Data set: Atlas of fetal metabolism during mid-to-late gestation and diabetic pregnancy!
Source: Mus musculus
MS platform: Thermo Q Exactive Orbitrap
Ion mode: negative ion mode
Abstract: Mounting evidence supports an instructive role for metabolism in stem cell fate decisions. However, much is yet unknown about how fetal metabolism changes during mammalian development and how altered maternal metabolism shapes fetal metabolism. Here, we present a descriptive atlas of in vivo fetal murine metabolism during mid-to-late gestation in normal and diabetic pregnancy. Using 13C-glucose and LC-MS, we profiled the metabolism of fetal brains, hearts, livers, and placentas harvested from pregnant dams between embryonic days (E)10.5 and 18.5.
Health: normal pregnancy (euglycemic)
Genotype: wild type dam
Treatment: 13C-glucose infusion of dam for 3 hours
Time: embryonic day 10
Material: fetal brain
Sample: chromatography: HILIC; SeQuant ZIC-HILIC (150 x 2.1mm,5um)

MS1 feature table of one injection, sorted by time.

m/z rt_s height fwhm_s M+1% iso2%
410.0620 327 1.5e4 35 - -
276.9853 327 1.4e4 29 - -
443.0321 327 1.3e4 13 - -
118.9027 327 1.3e4 77 - -
451.0309 327 1.3e4 22 - -
183.0296 330 1.1e5 26 - -
157.0241 330 9.5e4 32 - -
261.0115 330 8.2e4 38 - -
99.0072 330 6.6e4 35 - -
191.0892 330 6.0e4 22 - -
191.0095 330 4.2e4 25 - -
185.0272 330 3.7e4 26 - -
191.0113 330 3.1e4 25 - -
286.9908 330 3.1e4 35 - -
95.0039 330 2.8e4 29 - -
305.0006 330 2.8e4 41 - -
295.9936 330 2.6e4 22 - -
458.9648 330 2.5e4 35 - -
159.0309 330 1.9e4 19 - -
182.9423 330 1.8e4 81 - -
77.0131 330 1.4e4 86 - -
454.0882 330 1.2e4 25 - -
250.9858 330 1.2e4 22 - -
293.9965 334 1.1e5 32 - -
443.1059 334 9.8e4 22 18 -
173.0554 334 7.6e4 29 - -
146.0808 334 4.5e4 35 - -
451.9793 334 3.5e4 38 - -
93.0437 334 3.0e4 22 - -
413.0457 334 2.8e4 16 - -
576.1615 334 2.0e4 13 - -
260.9990 334 1.9e4 32 - -
116.1038 334 1.8e4 16 - -
353.0397 334 1.7e4 13 - -
592.0748 334 1.7e4 25 - -
164.0633 334 1.6e4 26 - -
129.0220 334 1.6e4 22 - -
236.1730 334 1.4e4 35 - -
269.2116 334 1.4e4 67 - -
261.0052 334 1.3e4 13 - -
480.1121 334 1.2e4 13 - -
132.9658 334 1.1e4 32 - -
433.1216 337 1.6e5 19 18 -
371.9735 337 7.4e4 25 - -
364.9839 337 6.7e4 29 - -
191.0471 337 4.1e4 29 - -
190.9918 337 3.9e4 32 - -
326.9829 337 3.4e4 38 - -
450.9471 337 3.3e4 22 - -
152.5333 337 2.2e4 74 - -
128.9795 337 2.1e4 35 - -
452.9762 337 1.9e4 35 - -
402.1062 337 1.8e4 22 - -
190.9819 337 1.8e4 16 - -
129.0128 337 1.6e4 26 - -
462.9364 337 1.6e4 26 - -
280.0680 337 1.6e4 26 - -
342.9568 337 1.4e4 29 - -
279.0978 337 1.2e4 22 - -
116.9057 337 1.1e4 122 - -
376.1174 340 1.7e5 29 19 -
199.0043 340 7.7e4 32 - -
124.0059 340 5.0e4 35 - -
215.0551 340 3.8e4 67 - -
128.0703 340 3.4e4 32 - -
390.9803 340 3.3e4 38 - -
425.1039 340 2.7e4 22 - -
290.0363 340 2.2e4 13 - -
129.0020 340 2.2e4 35 - -
191.0545 340 2.0e4 19 - -
217.0709 340 1.6e4 51 - -
129.0372 340 1.5e4 54 - -
266.0102 340 1.5e4 35 - -
116.0838 340 1.5e4 19 - -
171.0401 340 1.3e4 55 - -
231.1229 340 1.1e4 32 - -
233.0770 343 1.1e5 26 11 -
182.9878 343 8.8e4 25 - -
480.1387 343 6.8e4 25 - -
150.0407 343 6.2e4 29 - -
239.5658 343 5.4e4 25 - -
190.9886 343 4.0e4 25 - -
151.0247 343 3.8e4 26 - -
213.0008 343 2.8e4 32 - -
174.9766 343 2.0e4 19 - -
410.0411 343 1.9e4 32 - -
442.9612 343 1.8e4 22 - -
206.9488 343 1.7e4 55 - -
313.0034 343 1.3e4 22 - -
182.9350 346 1.0e5 42 - -
143.0448 346 5.3e4 32 - -
140.9767 346 3.2e4 64 - -
296.0728 346 2.4e4 22 - -
166.0600 346 1.8e4 51 - -
228.9311 346 1.5e4 52 - -
166.0588 346 1.4e4 22 - -
366.0341 346 1.3e4 29 - -
398.0992 346 1.2e4 16 - -
168.0766 349 6.7e4 22 - -
192.0867 349 4.6e4 26 - -
